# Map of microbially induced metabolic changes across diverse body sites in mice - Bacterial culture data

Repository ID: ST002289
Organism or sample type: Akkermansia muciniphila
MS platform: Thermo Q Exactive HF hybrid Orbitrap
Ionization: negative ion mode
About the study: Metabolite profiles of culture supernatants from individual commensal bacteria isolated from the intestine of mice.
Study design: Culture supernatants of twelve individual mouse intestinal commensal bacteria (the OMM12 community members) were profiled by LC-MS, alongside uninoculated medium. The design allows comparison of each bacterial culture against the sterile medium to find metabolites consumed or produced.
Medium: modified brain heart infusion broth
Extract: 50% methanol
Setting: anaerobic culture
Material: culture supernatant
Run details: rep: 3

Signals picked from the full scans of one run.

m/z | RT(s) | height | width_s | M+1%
461.107 | 259 | 3.4e4 | 6 | 22
241.068 | 259 | 2.6e4 | 11 | -
145.931 | 259 | 2.3e4 | 27 | -
281.099 | 259 | 2.2e4 | 7 | -
414.160 | 259 | 2.0e4 | 11 | -
283.128 | 259 | 1.6e4 | 6 | -
126.952 | 259 | 1.4e4 | 7 | -
409.052 | 259 | 1.3e4 | 4 | -
274.985 | 260 | 4.8e4 | 10 | -
139.003 | 260 | 3.7e4 | 3 | -
85.999 | 260 | 3.3e4 | 17 | -
214.071 | 260 | 3.2e4 | 7 | -
157.870 | 260 | 2.9e4 | 12 | -
236.053 | 260 | 2.1e4 | 10 | -
394.000 | 260 | 1.8e4 | 7 | -
213.016 | 260 | 1.6e4 | 10 | -
101.924 | 260 | 1.3e4 | 41 | -
356.119 | 260 | 1.2e5 | 7 | 14
100.926 | 260 | 5.2e4 | 43 | -
124.954 | 260 | 1.3e4 | 18 | -
79.957 | 260 | 1.2e4 | 9 | -
367.103 | 261 | 1.0e5 | 13 | 12
157.871 | 261 | 4.4e4 | 19 | -
313.091 | 261 | 4.2e4 | 7 | -
121.029 | 261 | 3.7e4 | 5 | -
237.039 | 261 | 2.9e4 | 5 | -
329.084 | 261 | 2.3e4 | 9 | -
366.013 | 261 | 2.1e4 | 7 | -
421.031 | 261 | 1.8e4 | 7 | -
454.137 | 261 | 1.7e4 | 7 | -
452.151 | 261 | 1.3e4 | 8 | -
245.077 | 261 | 1.2e4 | 7 | -
381.126 | 261 | 1.1e4 | 6 | -
165.018 | 262 | 7.3e4 | 9 | -
496.177 | 262 | 4.2e4 | 6 | 25
366.107 | 262 | 2.6e4 | 12 | -
287.040 | 262 | 1.8e4 | 6 | -
101.941 | 262 | 1.4e4 | 31 | -
230.079 | 262 | 1.2e4 | 6 | -
146.045 | 262 | 6.7e4 | 11 | -
297.069 | 263 | 7.7e4 | 6 | -
139.003 | 263 | 6.6e4 | 5 | -
300.097 | 263 | 6.2e4 | 5 | -
134.865 | 263 | 3.2e4 | 18 | -
259.129 | 263 | 3.0e4 | 7 | -
159.869 | 263 | 1.6e4 | 26 | -
200.055 | 263 | 1.4e4 | 5 | -
251.064 | 263 | 1.3e4 | 5 | -
341.095 | 263 | 1.2e4 | 5 | -
132.867 | 264 | 8.8e4 | 26 | -
314.098 | 264 | 8.0e4 | 7 | 14
128.959 | 264 | 7.4e4 | 52 | -
425.239 | 264 | 6.1e4 | 9 | 24
277.072 | 264 | 5.7e4 | 14 | -
298.128 | 264 | 5.1e4 | 4 | -
134.864 | 264 | 4.3e4 | 41 | -
170.045 | 264 | 4.0e4 | 27 | -
283.067 | 264 | 3.6e4 | 5 | -
372.158 | 264 | 3.4e4 | 5 | -
329.006 | 264 | 3.2e4 | 5 | -
336.080 | 264 | 2.9e4 | 7 | -
270.941 | 264 | 2.9e4 | 41 | -
459.171 | 264 | 2.6e4 | 5 | 29
136.862 | 264 | 1.9e4 | 13 | -
265.058 | 264 | 1.7e4 | 7 | -
514.187 | 264 | 1.4e4 | 5 | -
278.159 | 264 | 1.4e4 | 11 | -
161.997 | 264 | 1.3e4 | 13 | -
276.076 | 264 | 1.3e4 | 13 | -
226.799 | 264 | 2.2e4 | 24 | -
262.038 | 264 | 1.7e4 | 4 | -
89.009 | 265 | 2.1e4 | 15 | -
265.093 | 265 | 1.1e4 | 6 | -
316.897 | 266 | 5.1e4 | 5 | -
114.056 | 266 | 5.0e4 | 6 | -
372.095 | 266 | 3.5e4 | 5 | -
374.170 | 266 | 2.4e4 | 5 | -
291.957 | 266 | 1.9e4 | 6 | -
171.029 | 266 | 1.4e4 | 6 | -
359.144 | 266 | 1.2e4 | 9 | -
243.061 | 266 | 6.3e4 | 9 | -
136.028 | 266 | 4.2e4 | 6 | -
92.025 | 266 | 4.1e4 | 6 | -
318.894 | 266 | 2.8e4 | 6 | -
162.982 | 266 | 2.6e4 | 10 | -
212.978 | 266 | 2.3e4 | 6 | -
260.020 | 266 | 2.1e4 | 6 | -
226.082 | 266 | 2.0e4 | 7 | -
181.036 | 266 | 1.5e4 | 6 | -
234.955 | 266 | 1.3e4 | 5 | -
411.187 | 267 | 4.4e4 | 6 | 23
203.018 | 267 | 4.3e4 | 6 | -
158.045 | 267 | 2.7e4 | 6 | -
171.007 | 267 | 1.7e4 | 5 | -
220.046 | 267 | 1.7e4 | 6 | -
362.147 | 268 | 7.6e4 | 6 | 15
389.166 | 268 | 3.0e4 | 5 | -
190.071 | 268 | 2.0e4 | 8 | -
394.158 | 268 | 1.5e4 | 4 | -
426.095 | 268 | 1.5e4 | 6 | -
568.296 | 269 | 2.5e4 | 4 | -
341.043 | 269 | 2.4e4 | 5 | -
421.181 | 269 | 6.3e4 | 5 | -
309.105 | 269 | 6.0e4 | 4 | -
483.244 | 269 | 2.9e4 | 4 | -
348.116 | 269 | 2.4e4 | 4 | -
144.030 | 270 | 8.1e4 | 6 | -
159.029 | 270 | 6.8e4 | 6 | -
322.103 | 270 | 3.1e4 | 6 | -
312.074 | 270 | 1.3e4 | 6 | -
284.957 | 270 | 1.1e4 | 17 | -
157.871 | 271 | 6.1e4 | 13 | -
199.108 | 271 | 3.4e4 | 8 | -
361.114 | 271 | 1.8e4 | 6 | -
188.932 | 271 | 1.7e4 | 28 | -
238.128 | 271 | 1.3e4 | 13 | -
331.092 | 271 | 1.3e4 | 4 | -
102.948 | 271 | 5.1e4 | 24 | -
185.949 | 271 | 5.1e4 | 23 | -
180.899 | 271 | 1.9e4 | 16 | -
258.915 | 271 | 1.5e4 | 13 | -
144.943 | 271 | 1.4e4 | 25 | -
250.071 | 271 | 1.3e4 | 4 | -
398.090 | 271 | 1.2e4 | 19 | -
201.957 | 272 | 7.8e4 | 25 | -
267.856 | 272 | 3.1e4 | 17 | -
136.862 | 272 | 1.8e4 | 10 | -
269.853 | 272 | 1.6e4 | 8 | -
102.956 | 273 | 3.1e4 | 44 | -
222.810 | 273 | 2.8e4 | 13 | -
89.040 | 273 | 1.8e4 | 4 | -
443.190 | 273 | 1.7e4 | 9 | -
251.077 | 273 | 1.5e4 | 6 | -
339.198 | 274 | 3.8e4 | 11 | 20
157.036 | 274 | 3.6e4 | 6 | -
143.045 | 274 | 1.9e4 | 7 | -
115.020 | 274 | 1.6e4 | 23 | -
376.113 | 274 | 1.1e4 | 5 | -
229.938 | 274 | 1.1e4 | 27 | -
173.056 | 274 | 9.5e4 | 7 | -
192.928 | 274 | 1.8e4 | 17 | -
330.003 | 274 | 1.4e4 | 7 | -
228.087 | 274 | 1.2e4 | 5 | -
167.836 | 274 | 1.2e4 | 8 | -
113.035 | 275 | 5.5e4 | 6 | -
129.028 | 275 | 1.4e4 | 8 | -
421.181 | 276 | 1.1e5 | 4 | 18
325.183 | 276 | 7.3e4 | 12 | 16
202.035 | 276 | 6.7e4 | 5 | -
348.116 | 276 | 6.5e4 | 5 | 13
401.959 | 276 | 4.7e4 | 3 | -
371.181 | 276 | 3.8e4 | 3 | -
197.129 | 276 | 3.3e4 | 4 | -
261.087 | 276 | 2.8e4 | 5 | -
505.226 | 276 | 2.8e4 | 3 | -
526.224 | 276 | 2.6e4 | 5 | -
369.030 | 276 | 1.8e4 | 7 | -
263.100 | 276 | 1.7e4 | 5 | -
329.086 | 276 | 1.2e4 | 5 | -
345.129 | 276 | 1.1e4 | 6 | -
328.186 | 276 | 8.5e4 | 5 | 15
341.043 | 276 | 8.4e4 | 5 | 11
326.095 | 276 | 5.7e4 | 5 | 15
403.956 | 276 | 4.8e4 | 4 | -
242.115 | 276 | 3.8e4 | 4 | -
387.048 | 276 | 3.6e4 | 5 | -
151.060 | 276 | 3.3e4 | 11 | -
255.821 | 276 | 2.8e4 | 8 | -
299.076 | 276 | 2.7e4 | 5 | -
325.079 | 276 | 2.3e4 | 5 | -
396.061 | 276 | 1.9e4 | 3 | -
331.149 | 276 | 1.9e4 | 5 | -
157.967 | 276 | 1.7e4 | 25 | -
353.131 | 276 | 1.7e4 | 4 | -
336.040 | 276 | 1.5e4 | 3 | -
405.953 | 276 | 1.4e4 | 3 | -
273.108 | 276 | 1.1e4 | 11 | -
311.167 | 277 | 5.0e4 | 13 | 18
257.818 | 277 | 2.7e4 | 9 | -
101.980 | 277 | 2.4e4 | 9 | -
214.032 | 277 | 1.3e4 | 6 | -
207.918 | 278 | 2.2e4 | 7 | -
146.923 | 278 | 1.9e4 | 23 | -
129.975 | 278 | 1.9e4 | 9 | -
174.001 | 278 | 1.5e4 | 4 | -
201.801 | 279 | 7.4e4 | 8 | -
128.008 | 279 | 5.5e4 | 2 | -
244.849 | 279 | 3.8e4 | 13 | -
246.846 | 279 | 3.8e4 | 13 | -
193.815 | 279 | 3.3e4 | 9 | -
332.099 | 279 | 1.5e4 | 30 | -
215.103 | 279 | 1.2e4 | 6 | -
392.142 | 279 | 3.7e4 | 3 | -
387.139 | 279 | 2.9e4 | 4 | -
280.079 | 279 | 1.9e4 | 4 | -
297.151 | 279 | 1.6e4 | 8 | -
414.140 | 279 | 1.2e4 | 13 | -
110.957 | 280 | 9.5e4 | 6 | -
245.059 | 280 | 5.2e4 | 5 | -
187.041 | 280 | 4.0e4 | 6 | -
